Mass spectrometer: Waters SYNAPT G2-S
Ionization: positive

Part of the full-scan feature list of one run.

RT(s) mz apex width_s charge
178 391.033 6.7e2 7 -
178 709.035 5.0e2 4 -
178 550.040 4.2e2 2 -
178 336.034 4.2e2 2 1
178 658.030 7.3e2 6 -
180 473.529 4.8e2 6 -
180 418.530 3.7e2 5 -
180 445.030 5.8e2 2 -
180 150.105 4.6e2 3 -
180 389.036 4.2e2 1 -
181 447.029 5.9e2 1 -
181 1196.023 5.3e2 4 -
181 553.034 5.3e2 2 1
181 500.028 5.2e2 1 -
181 472.530 4.5e2 5 -
182 445.033 5.9e2 4 -
182 502.026 3.8e2 2 -
182 1198.020 4.4e2 1 -
184 1035.020 4.5e2 1 -
184 553.027 3.9e2 6 -
184 717.029 4.8e2 2 -
184 471.532 4.5e2 2 -
184 445.031 5.2e2 1 -
185 712.036 6.4e2 3 -
186 715.016 5.3e2 3 -
187 336.036 5.3e2 4 -
187 472.530 6.4e2 1 -
187 608.027 5.8e2 8 -
188 340.026 3.7e2 2 -
188 550.029 4.1e2 2 -
188 471.530 4.8e2 3 -
189 553.028 5.2e2 2 -
189 445.030 4.2e2 2 -
189 498.032 3.7e2 5 -
189 716.023 6.4e2 2 -
189 658.032 5.8e2 2 -
189 713.528 3.5e2 2 -
190 717.027 4.7e2 2 -
190 1194.033 4.7e2 1 -
190 395.027 4.0e2 5 -
191 551.032 3.6e2 1 -
192 505.020 3.7e2 4 -
192 447.027 3.6e2 7 -
192 1194.025 5.4e2 6 -
193 604.033 4.9e2 1 -
193 712.034 7.4e2 3 -
193 1192.029 4.1e2 11 -
193 527.525 3.9e2 1 -
193 658.041 3.7e2 2 -
193 471.536 4.0e2 2 -
193 1198.017 3.7e2 2 -
193 662.023 5.4e2 5 -
194 391.035 5.1e2 2 -
194 550.036 5.5e2 2 -
194 445.031 5.3e2 4 -
194 611.024 4.4e2 1 -
194 608.028 4.2e2 2 -
194 1196.030 3.6e2 2 1
194 658.030 6.0e2 1 -
195 500.030 5.6e2 3 -
195 1194.036 3.9e2 3 -
196 717.031 4.1e2 2 -
196 550.028 3.9e2 2 -
196 1190.037 3.6e2 2 -
197 604.033 4.8e2 1 -
197 1196.030 5.2e2 3 -
197 553.030 3.8e2 2 -
198 1192.038 4.0e2 2 -
198 658.027 4.3e2 3 -
199 608.032 4.2e2 3 -
200 660.034 5.4e2 4 -
200 445.035 4.6e2 5 -
200 551.031 3.8e2 4 -
201 391.033 7.0e2 17 -
201 662.027 5.7e2 4 -
201 473.530 4.1e2 8 -
201 717.026 5.4e2 5 -
201 656.038 4.9e2 1 -
201 658.033 6.5e2 2 -
201 1192.039 3.6e2 1 -
202 709.029 3.6e2 2 -
202 336.036 4.5e2 3 1
203 716.027 6.2e2 1 -
203 395.027 4.2e2 2 -
203 716.020 3.8e2 2 -
204 447.030 5.2e2 3 -
204 710.033 4.6e2 8 -
204 471.534 3.6e2 3 -
204 716.033 4.1e2 1 -
204 338.035 7.0e2 3 -
204 604.031 4.8e2 2 -
205 873.031 4.0e2 1 -
205 658.027 5.1e2 1 -
205 500.029 5.3e2 1 -
205 553.028 5.3e2 1 -
205 658.033 6.0e2 6 1
205 474.531 3.5e2 1 -
206 450.024 6.4e2 10 -
206 472.530 4.8e2 6 -
206 709.034 4.5e2 3 -
206 874.028 3.6e2 1 -
206 500.031 3.8e2 2 -
207 1192.030 4.9e2 6 -
207 498.033 4.0e2 3 -
207 471.532 4.5e2 5 -
207 556.029 4.7e2 2 -
207 551.029 3.9e2 2 -
208 660.031 6.6e2 1 -
208 389.035 3.6e2 4 -
208 445.029 6.7e2 2 -
208 473.529 5.4e2 3 -
208 470.534 4.2e2 2 -
208 874.027 4.0e2 1 -
209 1194.025 5.7e2 2 -
209 656.034 4.4e2 2 -
209 445.033 5.0e2 2 -
209 553.025 4.0e2 2 -
209 150.105 3.8e2 2 -
209 500.029 3.9e2 4 -
210 662.019 4.9e2 2 -
210 1035.030 3.9e2 1 -
210 498.034 3.7e2 1 -
210 709.035 5.4e2 1 -
211 336.037 3.9e2 4 -
211 606.030 7.4e2 4 -
211 662.027 6.1e2 8 -
214 716.022 6.5e2 1 -
214 658.030 5.8e2 7 -
214 336.034 3.8e2 1 -
215 714.032 7.0e2 2 -
215 445.029 4.2e2 2 -
215 1192.028 5.2e2 3 -
215 473.529 4.4e2 3 -
216 336.036 4.0e2 8 -
216 551.030 3.6e2 4 -
216 608.026 5.5e2 3 -
217 445.032 5.4e2 5 -
217 500.029 4.4e2 4 -
217 1194.037 4.2e2 4 -
217 472.530 4.5e2 4 -
217 395.028 4.1e2 2 -
218 550.034 5.9e2 2 -
218 472.532 3.9e2 2 -
219 1196.021 4.8e2 2 1
219 664.023 3.9e2 2 -
219 611.021 3.8e2 1 -
220 658.035 6.6e2 2 -
220 1194.024 4.9e2 4 -
221 710.033 3.6e2 1 -
221 1192.026 4.4e2 2 -
222 554.034 5.8e2 2 -
222 1194.029 5.3e2 4 -
222 471.534 4.8e2 2 -
222 717.023 5.2e2 2 1
223 1192.036 4.1e2 4 1
223 445.035 3.7e2 3 -
223 710.033 5.7e2 1 -
223 709.034 4.8e2 1 -
223 473.527 4.1e2 3 -
224 608.025 5.6e2 3 -
224 603.029 4.4e2 2 -
226 710.038 4.4e2 3 -
226 604.032 4.4e2 3 -
226 555.026 3.6e2 5 -
228 505.019 3.9e2 3 -
228 498.032 3.6e2 3 -
228 603.031 5.8e2 2 -
228 717.022 5.6e2 7 -
228 709.034 5.4e2 2 -
229 447.028 5.8e2 2 -
229 1196.025 4.4e2 3 -
229 505.023 3.8e2 4 -
229 716.024 7.2e2 3 -
230 711.038 7.2e2 1 -
230 604.031 4.0e2 1 -
231 1192.029 4.0e2 2 -
231 656.032 3.9e2 1 1
231 658.031 7.0e2 11 -
231 603.034 6.2e2 1 -
231 606.029 7.0e2 1 -
231 389.036 3.9e2 2 -
231 395.028 3.7e2 2 -
232 472.530 5.0e2 2 -
232 609.025 7.3e2 12 -
232 473.527 4.9e2 2 -
233 604.035 4.2e2 1 -
233 556.023 3.6e2 1 1
233 340.031 6.6e2 3 -
233 717.027 6.5e2 2 -
233 1194.029 4.9e2 8 -
233 608.031 4.1e2 3 -
234 473.530 4.9e2 1 -
234 710.037 3.5e2 2 -
234 608.025 5.1e2 3 -
234 336.039 4.0e2 1 -
235 603.030 4.6e2 2 -
235 556.024 3.9e2 4 -
235 550.035 5.1e2 7 -
235 150.105 4.7e2 4 -
235 443.035 3.6e2 1 -
235 471.533 4.3e2 3 -
236 505.017 4.0e2 2 -
236 662.024 6.4e2 5 -
236 656.030 5.0e2 2 -
236 450.027 6.2e2 4 -
236 709.032 4.3e2 2 -
237 710.031 4.4e2 4 -
237 1112.527 3.9e2 1 -
237 1192.029 4.5e2 6 -
237 1196.030 4.0e2 3 -
237 606.030 7.3e2 5 -
237 389.036 3.8e2 9 -
240 336.035 5.3e2 11 -
240 1196.022 4.1e2 6 -
240 553.029 4.3e2 9 -
240 551.034 5.7e2 1 -
240 472.528 4.0e2 2 -
240 472.533 4.3e2 2 -
241 609.025 6.8e2 8 -
241 710.036 5.3e2 5 -
241 338.035 7.0e2 2 -
242 1196.030 4.7e2 1 -
242 550.030 3.9e2 1 -
242 471.532 5.8e2 2 -
243 500.027 5.0e2 1 -
243 717.012 3.6e2 2 -
243 553.024 4.1e2 1 -
243 714.035 5.3e2 1 -
244 716.029 6.3e2 2 -
244 1194.034 3.7e2 2 -
244 556.029 3.6e2 4 -
244 472.531 4.5e2 3 -
245 505.021 4.3e2 3 -
245 393.031 6.2e2 3 -
245 551.029 4.1e2 1 -
245 526.531 3.7e2 1 -
245 555.026 3.6e2 3 -
245 473.530 3.7e2 3 -
246 710.030 5.1e2 3 -
247 709.032 4.7e2 3 -
247 395.028 4.0e2 2 -
247 500.027 5.2e2 2 -
247 604.032 4.4e2 2 -
247 445.032 6.8e2 5 -
247 474.526 3.6e2 2 -
249 472.529 6.3e2 2 -
249 608.027 6.3e2 9 -
249 662.024 4.9e2 6 -
249 607.037 4.6e2 2 -
250 717.027 4.7e2 1 -
250 1196.023 4.6e2 4 1
250 445.028 3.7e2 1 -
250 472.533 4.1e2 4 -
253 471.534 4.8e2 6 -
253 336.036 4.2e2 9 -
254 498.031 5.3e2 2 -
254 656.035 4.3e2 1 -
254 445.034 4.3e2 2 -
255 1196.027 4.8e2 1 -
255 1192.030 4.1e2 2 -
255 471.531 4.8e2 1 -
255 1194.032 4.0e2 2 -
256 658.033 6.4e2 6 -
256 716.023 5.8e2 4 -
256 662.032 3.6e2 5 -
256 395.027 4.0e2 4 -
257 716.028 5.1e2 1 -
257 606.036 5.7e2 1 -
257 1033.026 4.0e2 3 -
258 450.027 6.2e2 5 -
258 658.034 6.5e2 4 -
259 550.034 4.2e2 5 -
259 1198.024 3.8e2 2 -
259 1194.023 4.3e2 2 -
259 556.026 4.1e2 4 -
259 608.028 4.5e2 4 -
259 664.019 3.6e2 2 -
259 717.015 5.2e2 3 -
259 551.032 4.2e2 2 -
260 553.030 4.3e2 3 -
260 445.028 4.2e2 1 -
260 1194.038 4.3e2 2 -
260 556.021 3.8e2 1 -
260 498.030 4.5e2 2 -
260 473.530 3.8e2 2 -
262 604.030 4.4e2 1 -
262 611.022 3.6e2 6 -
263 1035.027 3.6e2 3 -
263 419.531 3.6e2 1 -
263 338.031 6.6e2 4 -
264 500.025 3.8e2 3 -
265 553.028 5.4e2 2 -
265 608.026 3.8e2 4 -
266 550.033 5.7e2 2 -
266 604.032 5.1e2 2 -
266 664.018 3.9e2 1 -
266 716.022 5.9e2 12 -
266 551.029 4.7e2 2 -
266 505.025 3.5e2 1 -
266 471.534 3.9e2 2 -
266 553.034 3.8e2 1 -
267 550.038 4.2e2 2 -
267 710.039 3.8e2 2 -
267 1035.029 3.6e2 5 -
267 472.531 5.1e2 4 -
267 662.033 4.0e2 2 -
268 1194.033 4.7e2 2 -
268 1194.019 4.5e2 2 -
268 554.035 3.7e2 1 -
268 717.020 5.8e2 2 -
269 717.027 7.2e2 1 -
269 608.029 5.0e2 3 -
270 710.031 5.6e2 2 -
270 1190.040 3.5e2 3 -
270 556.026 4.2e2 5 -
271 662.021 5.1e2 3 -
271 1196.013 3.7e2 2 -
271 711.022 4.9e2 2 -
271 471.532 4.7e2 5 -
272 495.041 4.8e2 2 -
272 500.027 4.6e2 1 -
272 719.022 3.7e2 1 -
272 550.034 6.8e2 3 -
272 664.023 4.3e2 2 -
272 1192.039 3.6e2 1 -
272 505.019 3.6e2 2 -
273 447.029 4.5e2 2 -
273 473.529 4.8e2 2 -
274 710.036 4.7e2 3 -
274 150.105 5.2e2 3 -
274 336.036 4.2e2 3 -
275 1196.025 4.1e2 5 -
275 551.033 4.3e2 5 -
275 608.026 7.0e2 1 -
275 611.017 3.5e2 2 -
276 472.530 5.4e2 5 -
278 395.027 3.9e2 2 -
279 336.036 5.0e2 14 -
279 419.530 3.7e2 3 -
280 606.030 6.3e2 8 -
280 660.033 5.1e2 1 -
280 1192.034 4.3e2 2 -
280 1194.027 5.6e2 11 -
280 395.029 3.6e2 2 -
281 550.035 6.2e2 1 -
281 500.029 3.5e2 3 -
282 445.032 6.3e2 8 -
282 716.026 5.5e2 3 -
283 716.024 6.2e2 2 -
283 717.023 5.2e2 3 -
284 342.026 4.0e2 1 -
284 604.032 3.7e2 3 -
285 710.033 5.0e2 3 -
285 150.105 5.2e2 3 -
285 498.032 5.1e2 2 -
286 450.025 6.3e2 7 -
286 714.034 5.7e2 2 -
286 551.035 4.9e2 1 -
286 556.023 3.9e2 2 -
287 472.529 5.6e2 3 -
287 606.036 4.5e2 1 -
287 656.034 4.2e2 2 -
287 553.030 4.2e2 1 -
287 717.028 5.5e2 1 -
287 500.029 4.9e2 3 -
287 714.520 3.6e2 1 -
288 710.034 6.0e2 1 -
288 1033.034 4.6e2 1 -
288 445.034 3.8e2 2 -
288 556.026 5.5e2 1 -
289 553.034 3.8e2 1 -
289 606.029 7.0e2 3 -
289 654.036 5.8e2 1 -
289 716.023 6.2e2 4 -
289 717.029 4.9e2 3 -
290 604.034 3.9e2 7 -
290 717.020 5.9e2 7 -
290 1196.023 5.1e2 3 -
291 656.033 4.2e2 4 -
292 419.531 3.8e2 3 -
292 662.025 7.4e2 2 -
292 445.031 6.8e2 2 -
292 389.036 4.3e2 5 -
293 500.029 3.9e2 4 -
293 551.034 4.7e2 1 -
294 606.029 5.5e2 3 -
294 608.026 4.8e2 7 -
294 505.021 4.0e2 3 -
294 611.021 3.6e2 2 -
294 710.033 4.7e2 1 -
295 553.028 5.4e2 1 -
295 1035.024 3.6e2 2 -
295 709.034 4.8e2 4 -
295 473.529 4.4e2 6 -
296 150.105 6.2e2 2 -
296 502.026 3.6e2 1 -
296 606.031 6.9e2 4 -
297 445.033 4.9e2 2 -
297 660.022 3.9e2 1 -
297 447.030 4.4e2 9 -
